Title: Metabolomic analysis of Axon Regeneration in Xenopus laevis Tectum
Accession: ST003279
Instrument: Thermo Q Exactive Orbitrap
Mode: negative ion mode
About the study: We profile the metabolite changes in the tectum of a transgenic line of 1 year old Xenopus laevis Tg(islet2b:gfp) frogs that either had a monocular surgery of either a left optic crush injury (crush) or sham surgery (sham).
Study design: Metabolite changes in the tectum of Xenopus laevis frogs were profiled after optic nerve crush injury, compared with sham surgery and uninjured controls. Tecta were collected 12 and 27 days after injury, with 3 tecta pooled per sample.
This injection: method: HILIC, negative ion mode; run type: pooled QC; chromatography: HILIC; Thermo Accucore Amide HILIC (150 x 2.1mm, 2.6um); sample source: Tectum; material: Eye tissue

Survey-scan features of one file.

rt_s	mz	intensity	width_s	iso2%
586	146.9378	2.4e3	8	-
586	330.9641	2.3e3	13	-
586	130.9826	2.3e3	13	-
586	130.9564	2.2e3	11	-
586	209.0678	2.1e3	13	-
586	169.8733	2.0e3	8	-
586	306.9196	1.9e3	8	-
586	160.9147	1.9e3	11	-
586	256.9595	1.8e3	8	-
586	121.9430	1.7e3	8	-
586	203.9469	1.6e3	13	-
586	265.1483	1.5e3	13	-
586	192.9284	1.5e3	13	-
586	171.8705	1.4e3	11	-
586	221.0528	1.4e3	11	-
586	272.9320	1.3e3	14	-
586	228.9028	1.3e3	11	-
586	257.9192	1.3e3	11	-
586	135.0749	1.3e3	8	-
586	228.9634	1.3e3	8	-
586	132.9534	1.3e3	11	-
586	215.0325	1.2e3	11	-
586	247.8903	1.2e3	44	-
586	384.9361	1.2e3	9	-
586	244.9855	1.2e3	13	-
586	332.9223	1.1e3	20	-
586	162.9117	1.1e3	11	-
586	135.9701	1.1e3	20	-
586	148.0066	1.1e3	8	-
586	186.1032	1.1e3	13	-
586	206.9442	1.1e3	11	-
586	165.8359	1.0e3	11	-
586	214.1348	9.8e2	20	-
586	308.9696	9.5e2	11	-
586	142.9953	7.9e2	20	-
586	236.0871	7.7e2	13	-
586	150.9407	6.7e2	11	-
586	68.9945	5.8e2	17	-
587	87.7251	7.3e2	19	-
589	188.9327	8.8e2	14	-
589	789.4776	7.4e2	17	-
589	196.0724	6.3e2	11	-
589	194.9238	4.9e2	11	-
590	82.9707	1.8e4	6	-
590	421.2272	5.2e3	14	-
590	107.9928	3.8e3	17	-
590	89.0232	2.3e3	8	-
590	137.0082	1.5e3	20	-
590	87.7241	8.3e2	17	-
590	174.8281	5.7e2	20	-
590	94.0351	2.8e2	14	-
592	87.7221	6.1e2	38	-
593	993.6284	5.8e2	14	-
600	82.9707	1.6e4	11	-
600	134.8638	4.0e3	6	-
600	218.0933	2.8e3	6	-
603	174.9555	1.6e4	6	-
603	132.8669	1.1e4	6	-
603	128.9586	6.8e3	6	-
603	188.9713	5.5e3	9	-
603	421.2272	4.8e3	8	-
603	242.9436	3.8e3	9	-
603	184.8860	3.4e3	8	-
603	228.9941	5.2e2	22	-
609	87.7259	6.4e2	34	-
611	180.9724	5.4e3	6	-
614	174.9554	9.8e3	8	-
614	82.9529	3.9e3	5	-
614	107.9927	2.7e3	8	-
614	134.8637	2.6e3	6	-
614	134.8649	2.2e3	6	-
614	158.9902	2.2e3	8	-
615	212.9789	6.4e2	32	-
615	87.7281	6.3e2	14	-
615	789.5427	5.5e2	14	-
615	87.7268	4.7e2	14	-
617	180.9725	1.8e4	6	-
617	132.8669	1.6e4	6	-
617	188.9712	1.6e4	8	-
617	158.9778	1.1e4	9	9
617	190.9280	9.5e3	9	-
617	242.9436	9.0e3	6	-
617	170.8702	8.9e3	11	-
617	127.0003	8.4e3	6	-
617	421.2272	8.3e3	6	-
617	164.9266	6.4e3	11	-
617	235.0836	6.2e3	9	-
617	128.9585	5.9e3	11	-
617	248.9606	5.5e3	11	-
617	172.8673	4.8e3	13	-
617	204.9438	4.4e3	13	-
617	170.9436	4.2e3	14	-
617	136.8622	4.0e3	8	-
617	119.9459	3.6e3	17	-
617	226.9658	3.5e3	13	-
617	158.8460	3.5e3	13	-
617	180.8991	3.1e3	13	-
617	170.8326	3.0e3	13	-
617	184.8860	2.7e3	13	-
617	189.9311	2.7e3	14	-
617	316.9482	2.5e3	6	-
617	105.9593	2.5e3	8	-
617	210.9314	2.4e3	13	-
617	146.9651	2.3e3	13	-
617	196.9466	2.2e3	16	-
617	178.9424	2.2e3	9	-
617	265.1483	2.2e3	16	-
617	258.9161	2.2e3	16	-
617	166.8325	2.2e3	13	-
617	218.9632	2.1e3	13	-
617	136.8610	1.9e3	13	-
617	126.8800	1.8e3	11	-
617	218.9596	1.7e3	8	-
617	172.8296	1.5e3	13	-
617	182.8962	1.5e3	8	-
617	203.9469	1.4e3	13	-
617	240.9817	1.4e3	14	-
617	286.0812	1.3e3	8	-
617	179.9021	1.3e3	13	-
617	187.0094	1.2e3	9	-
617	187.8605	1.2e3	9	-
617	214.1348	1.2e3	13	-
617	192.9284	1.2e3	9	-
617	172.9406	1.2e3	13	-
617	148.9489	1.1e3	13	-
617	174.8643	1.1e3	13	-
617	135.0749	1.0e3	9	-
617	174.9912	1.0e3	13	-
617	272.9320	9.7e2	11	-
617	186.1032	9.1e2	9	-
617	116.9714	9.0e2	9	-
617	114.9888	8.6e2	9	-
617	200.1190	8.3e2	9	-
617	135.0289	7.7e2	13	-
617	302.9526	6.3e2	13	-
617	228.9942	5.1e2	9	-
619	82.9707	1.5e4	8	-
619	256.9594	4.7e3	14	-
619	104.9527	4.0e3	11	-
619	129.9748	3.2e3	11	-
619	194.9883	2.7e3	11	-
619	130.9563	2.0e3	14	-
619	168.8356	1.9e3	13	-
619	238.9317	1.8e3	13	-
619	262.9764	1.8e3	9	-
619	310.9315	1.5e3	13	-
619	91.0007	1.3e3	13	-
619	330.9641	1.2e3	13	-
619	264.9348	1.1e3	13	-
619	118.9297	1.0e3	13	-
619	195.8105	9.3e2	9	-
619	142.9809	9.0e2	9	-
619	121.9430	8.2e2	13	-
619	87.7289	5.6e2	13	-
619	87.7303	3.9e2	19	-
619	68.9944	3.6e2	13	-
620	91.0017	7.6e3	9	-
622	102.9557	1.3e4	8	-
622	82.9529	8.4e3	6	-
622	119.0339	7.6e3	9	-
622	94.9894	5.9e3	8	-
622	107.9927	4.7e3	6	-
622	218.0933	3.7e3	14	-
622	92.9268	3.0e3	9	-
622	84.9500	2.5e3	11	-
622	89.0232	2.0e3	9	-
622	96.9589	1.7e3	11	-
622	244.9855	1.0e3	11	-
622	311.1692	6.4e2	9	-
622	91.8757	5.8e2	32	-
623	105.9593	3.6e3	8	-
623	158.9903	1.7e3	9	-
623	172.8314	7.1e2	8	-
628	87.7215	7.7e2	20	-
632	80.9736	1.9e4	6	-
632	82.9707	7.8e3	6	-
632	82.9529	2.8e3	8	-
635	158.9427	3.5e2	9	-
637	188.9713	1.8e4	5	-
637	127.0003	8.2e3	5	-
637	128.9586	5.4e3	15	-
637	190.9280	5.2e3	11	-
637	421.2271	5.1e3	6	-
637	119.0339	4.8e3	9	-
637	248.9606	4.7e3	9	-
637	172.9936	3.3e3	9	-
637	158.8459	3.1e3	11	-
637	105.9593	2.9e3	9	-
637	173.0907	2.6e3	9	-
637	160.8429	2.5e3	11	-
637	189.9311	2.2e3	11	-
637	332.9457	2.0e3	8	-
637	168.8356	1.9e3	8	-
637	324.9469	1.9e3	8	-
637	184.8860	1.5e3	11	-
637	262.9765	1.5e3	14	-
637	338.9626	8.4e2	9	-
637	114.9888	7.8e2	11	-
637	789.4873	7.8e2	23	-
637	114.0163	6.2e2	11	-
637	174.8277	4.8e2	11	-
642	132.8669	1.2e4	11	-
642	208.0644	1.1e4	9	-
642	180.9725	1.1e4	11	-
642	242.9436	8.5e3	11	-
642	164.9266	6.4e3	22	-
642	158.9778	5.2e3	8	-
642	172.8673	3.0e3	11	-
642	178.9424	2.1e3	11	-
642	180.8991	2.1e3	11	-
642	310.9314	1.5e3	11	-
643	87.7215	6.7e2	37	-
646	993.5378	6.3e2	11	-
649	208.0644	1.6e4	5	-
649	180.9725	1.4e4	6	-
649	119.0340	1.1e4	8	-
649	242.9436	8.7e3	6	-
649	134.8641	8.7e3	8	-
649	127.0003	7.7e3	6	-
649	210.0615	6.5e3	9	-
649	235.0837	5.0e3	5	-
649	218.0933	4.6e3	5	-
649	194.9883	2.5e3	13	-
649	158.9903	2.1e3	6	-
649	789.5175	1.3e3	17	-
649	264.9348	7.6e2	17	-
649	87.7231	7.0e2	48	-
651	132.8669	1.6e4	8	-
651	134.8638	1.0e4	6	-
651	421.2273	8.2e3	6	-
651	136.8622	4.4e3	9	-
651	105.9593	4.3e3	8	-
651	204.9438	3.6e3	9	-
651	286.0812	1.9e3	6	-
651	162.9816	8.2e2	13	-
651	81.0758	3.1e2	14	-
653	134.8644	9.1e3	8	-
653	87.7212	7.8e2	22	-
656	146.9378	8.5e2	9	-
657	87.7263	7.0e2	14	-
659	80.9736	6.6e3	8	-
662	87.7218	7.8e2	28	-
663	93.0067	2.9e3	8	-
663	94.9893	2.3e3	6	-
663	87.7240	9.9e2	20	-
663	96.9864	6.3e2	8	-
663	68.9945	6.2e2	28	-
663	789.5023	5.2e2	6	-
665	180.9725	1.6e4	6	-
665	134.8639	1.2e4	8	-
665	127.0003	1.1e4	13	-
665	421.2271	1.1e4	11	-
665	119.0339	9.4e3	17	-
665	242.9435	9.0e3	13	-
665	82.9707	8.5e3	6	-
665	248.9606	7.4e3	17	-
665	128.9585	6.8e3	6	-
665	92.0058	6.4e3	6	-
665	256.9594	6.3e3	11	-
665	190.9279	6.2e3	9	-
665	218.0932	4.2e3	8	-
665	105.9593	4.0e3	6	-
665	158.9778	3.6e3	11	-
665	82.9529	3.5e3	6	-
665	129.9748	3.4e3	9	-
665	324.9470	3.1e3	31	-
665	104.9527	2.5e3	11	-
665	196.9466	2.3e3	14	-
665	158.9903	2.3e3	8	-
665	172.9935	2.0e3	16	-
665	107.9927	1.9e3	9	-
665	344.9794	1.6e3	9	-
665	138.8592	1.5e3	22	-
665	142.9743	1.2e3	14	-
665	209.9339	1.0e3	17	-
665	226.9659	9.9e2	14	-
665	311.1691	9.0e2	14	-
665	257.9192	8.1e2	14	-
665	386.9177	7.9e2	14	-
665	96.9589	7.8e2	13	-
667	191.9458	7.8e2	35	-
667	144.9909	5.3e2	27	-
668	189.9311	3.4e3	14	-
668	194.9882	3.2e3	13	-
668	168.8355	2.7e3	9	-
668	265.1482	2.5e3	11	-
668	318.9299	2.0e3	16	-
668	258.9159	1.6e3	19	-
668	135.0749	1.2e3	14	-
668	325.1848	1.0e3	16	-
668	384.9359	1.0e3	14	-
668	174.8643	1.0e3	14	-
668	304.9144	9.5e2	17	-
668	121.9430	8.0e2	14	-
668	314.9183	7.8e2	19	-
668	594.3225	6.8e2	27	-
668	160.9147	6.7e2	14	-
668	164.9468	5.4e2	17	-
671	180.9725	1.7e4	11	-
671	170.8702	1.1e4	16	-
671	164.9266	8.4e3	11	-
671	172.8672	5.8e3	11	-
671	105.9593	5.6e3	11	-
671	204.9438	5.3e3	16	-
671	202.9870	4.7e3	11	-
671	180.8991	4.0e3	13	-
671	170.8326	3.8e3	9	-
671	316.9482	3.7e3	13	-
671	119.9459	3.3e3	13	-
671	184.8859	3.3e3	11	-
671	178.9423	3.0e3	16	-
671	262.9764	2.9e3	13	-
671	166.8325	2.8e3	17	-
671	166.9236	2.8e3	17	-
671	218.9631	2.4e3	13	-
671	186.8830	2.3e3	14	-
671	330.9640	2.3e3	14	-
671	126.8800	2.0e3	14	-
671	155.8733	1.9e3	8	-
671	218.9595	1.9e3	13	-
671	238.9317	1.9e3	11	-
671	264.9348	1.8e3	16	-
671	146.9377	1.6e3	13	-
671	246.9305	1.5e3	14	-
671	234.9117	1.3e3	14	-
671	334.9026	1.3e3	11	-
671	272.9320	1.2e3	14	-
671	182.8961	1.2e3	14	-
671	154.8977	1.2e3	13	-
671	215.0326	1.1e3	14	-
671	171.8704	1.1e3	14	-
671	398.9514	1.1e3	13	-
671	118.9297	1.1e3	17	-
671	423.2231	1.1e3	13	-
671	332.9224	1.0e3	16	-
671	338.9626	1.0e3	17	-
671	148.0065	9.9e2	13	-
671	206.9442	9.7e2	14	-
671	116.9714	9.2e2	14	-
671	172.8313	9.2e2	13	-
671	189.9747	9.0e2	14	-
671	193.9179	8.9e2	13	-
671	141.0160	8.7e2	14	-
671	248.8871	8.7e2	16	-
671	240.9817	8.4e2	20	-
671	200.1190	8.1e2	14	-
671	300.9025	7.1e2	17	-
671	145.9408	7.0e2	13	-
671	135.0289	6.7e2	14	-
671	247.8903	6.5e2	13	-
671	197.9628	6.4e2	17	-
671	414.9489	5.5e2	14	-
671	340.9200	4.7e2	19	-
671	176.9597	4.2e2	20	-
671	271.9350	4.1e2	13	-
676	82.9707	1.2e4	6	-
676	92.0058	9.8e3	8	-
676	208.9343	7.0e3	17	-
676	93.0067	3.2e3	9	-
676	210.9314	2.3e3	17	-
676	92.9268	2.3e3	5	-
676	84.9499	2.0e3	6	-
676	89.0232	1.5e3	9	-
676	244.9855	1.2e3	19	-
677	136.8620	6.4e3	6	-
677	190.9280	6.3e3	6	-
677	168.8355	1.9e3	6	-
677	131.3325	2.6e2	11	-
679	160.8417	1.5e4	6	-
679	91.8757	5.7e2	35	-
685	180.9725	1.7e4	6	-
685	134.8649	1.5e4	20	-
685	136.8621	1.1e4	20	-
685	248.9606	1.0e4	6	-
685	119.0339	1.0e4	6	-
685	188.9712	9.2e3	9	-
685	127.0003	7.8e3	6	-
685	170.8702	6.0e3	6	-
685	421.2271	5.4e3	6	-
685	136.8610	4.5e3	19	-
685	87.7249	7.5e2	49	-
685	107.9551	4.4e2	11	-
687	105.9593	7.6e3	14	-
687	279.0561	7.8e2	27	-
690	307.9611	8.6e2	14	-
690	635.7123	4.5e2	13	-
691	174.9555	1.8e4	6	-
691	208.9343	1.4e4	5	-
691	82.9707	1.4e4	6	-
691	92.0058	1.1e4	6	-
691	242.9436	5.3e3	6	-
691	92.9268	5.3e3	6	-
691	210.9313	5.1e3	8	-
691	170.8326	4.6e3	11	-
691	104.9527	4.6e3	8	-
691	93.0067	4.4e3	9	-
691	94.9239	3.8e3	11	-
691	159.8444	3.6e3	6	-
691	189.9311	3.4e3	13	-
691	107.9927	3.4e3	6	-
